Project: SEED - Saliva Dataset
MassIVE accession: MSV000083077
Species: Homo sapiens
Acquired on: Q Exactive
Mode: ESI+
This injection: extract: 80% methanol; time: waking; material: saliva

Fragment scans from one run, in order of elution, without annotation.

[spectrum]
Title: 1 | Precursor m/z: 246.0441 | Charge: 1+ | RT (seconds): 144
(56.9654 | 1902)
(70.0658 | 169)
(86.0968 | 201)
(204.9993 | 271)
(205.0174 | 403)
(223.0282 | 8681)
(224.0321 | 339)
(241.0141 | 331)
(241.0388 | 9999)
(242.0434 | 272)
(246.0449 | 243)

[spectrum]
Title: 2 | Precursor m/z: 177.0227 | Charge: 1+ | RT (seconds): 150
(56.9654 | 2414)
(70.0465 | 260)
(88.0216 | 315)
(119.0495 | 517)
(135.9467 | 281)
(177.0225 | 9999)

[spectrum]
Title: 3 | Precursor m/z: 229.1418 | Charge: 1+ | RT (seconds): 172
(70.0656 | 9999)
(84.9597 | 934)
(201.0908 | 543)
(229.1393 | 8456)

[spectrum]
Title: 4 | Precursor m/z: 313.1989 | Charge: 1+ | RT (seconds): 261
(68.9889 | 776)
(77.0599 | 900)
(81.9867 | 789)
(83.0690 | 718)
(87.0044 | 743)
(141.1847 | 756)
(192.9101 | 1094)
(207.9104 | 867)
(228.1932 | 787)
(266.9115 | 1092)
(271.1523 | 1125)
(286.0334 | 812)
(296.8624 | 820)
(313.1988 | 9999)

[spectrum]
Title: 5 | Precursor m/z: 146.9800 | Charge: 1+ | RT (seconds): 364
(64.9278 | 1551)
(91.0547 | 245)
(97.0078 | 151)
(105.0701 | 128)
(105.9541 | 1081)
(119.0489 | 134)
(119.0853 | 132)
(121.9663 | 423)
(122.0196 | 147)
(123.0229 | 117)
(123.9647 | 9999)
(124.0153 | 2678)
(128.9510 | 181)
(142.0260 | 255)
(146.9807 | 457)

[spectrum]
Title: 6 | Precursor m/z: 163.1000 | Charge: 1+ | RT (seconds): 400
(55.9350 | 122)
(57.0079 | 103)
(71.9298 | 544)
(72.9376 | 2654)
(89.9399 | 134)
(90.9479 | 1085)
(100.0246 | 590)
(105.0338 | 1191)
(107.0858 | 130)
(107.9506 | 222)
(112.9671 | 197)
(113.9639 | 9999)
(118.0353 | 137)
(121.1009 | 127)
(122.0715 | 124)
(123.0790 | 173)
(125.9610 | 111)
(131.9745 | 4475)
(133.9536 | 461)
(140.0302 | 113)
(140.9727 | 216)
(146.0718 | 108)
(154.9906 | 166)
(163.0981 | 3623)

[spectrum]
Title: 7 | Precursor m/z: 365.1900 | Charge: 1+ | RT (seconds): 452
(279.1033 | 914)
(281.1207 | 1996)
(283.1351 | 1577)
(299.1308 | 2517)
(301.1465 | 9999)
(306.7719 | 405)
(316.0018 | 395)
(319.1570 | 8232)
(320.1607 | 626)
(337.1696 | 723)
(342.1750 | 598)

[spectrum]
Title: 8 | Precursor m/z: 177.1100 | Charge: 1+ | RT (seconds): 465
(88.0219 | 1301)
(119.0494 | 5016)
(135.9266 | 2345)
(136.0871 | 1695)
(137.0954 | 1519)
(153.9371 | 9999)

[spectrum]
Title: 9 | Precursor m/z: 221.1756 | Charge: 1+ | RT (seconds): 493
(72.9376 | 464)
(81.0188 | 3859)
(90.9479 | 613)
(90.9769 | 829)
(94.0266 | 2502)
(113.9641 | 1141)
(138.9590 | 4782)
(153.8907 | 464)
(156.9700 | 9999)

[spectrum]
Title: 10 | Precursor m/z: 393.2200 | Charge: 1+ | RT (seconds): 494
(62.9436 | 292)
(66.9147 | 278)
(92.0501 | 347)
(134.9555 | 355)
(169.8661 | 367)
(239.0748 | 455)
(307.1357 | 1952)
(309.1517 | 1747)
(311.1668 | 2472)
(327.1630 | 2157)
(329.1776 | 9999)
(330.1807 | 516)
(347.1895 | 4702)

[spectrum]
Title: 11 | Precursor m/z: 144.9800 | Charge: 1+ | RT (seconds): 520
(62.9296 | 1855)
(103.9558 | 1106)
(121.9665 | 9999)
(122.9698 | 128)
(144.9826 | 538)

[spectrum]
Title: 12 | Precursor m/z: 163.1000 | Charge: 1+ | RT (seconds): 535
(55.9349 | 285)
(71.9297 | 386)
(72.9376 | 2746)
(89.9400 | 304)
(90.9479 | 1223)
(105.0337 | 237)
(107.9505 | 134)
(108.9581 | 149)
(113.9640 | 9999)
(115.9430 | 131)
(121.0765 | 104)
(122.0718 | 580)
(123.0792 | 364)
(123.0921 | 134)
(131.9745 | 4138)
(133.9538 | 155)
(136.0872 | 382)
(146.0719 | 112)
(147.0920 | 149)
(154.9904 | 301)
(163.0981 | 8163)

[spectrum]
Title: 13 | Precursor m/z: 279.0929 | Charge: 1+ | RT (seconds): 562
(58.9529 | 464)
(61.0191 | 548)
(67.0770 | 490)
(77.8956 | 518)
(81.0852 | 507)
(137.8477 | 565)
(165.8957 | 579)
(197.9819 | 567)
(204.0443 | 2395)
(219.0578 | 1202)
(279.0931 | 9999)

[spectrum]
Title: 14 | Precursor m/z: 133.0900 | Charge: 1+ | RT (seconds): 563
(64.9278 | 5685)
(89.0026 | 5000)
(89.0598 | 9999)
(90.0011 | 1157)
(92.9003 | 1797)
(98.0076 | 2069)
(118.9203 | 1083)
(123.9648 | 5719)
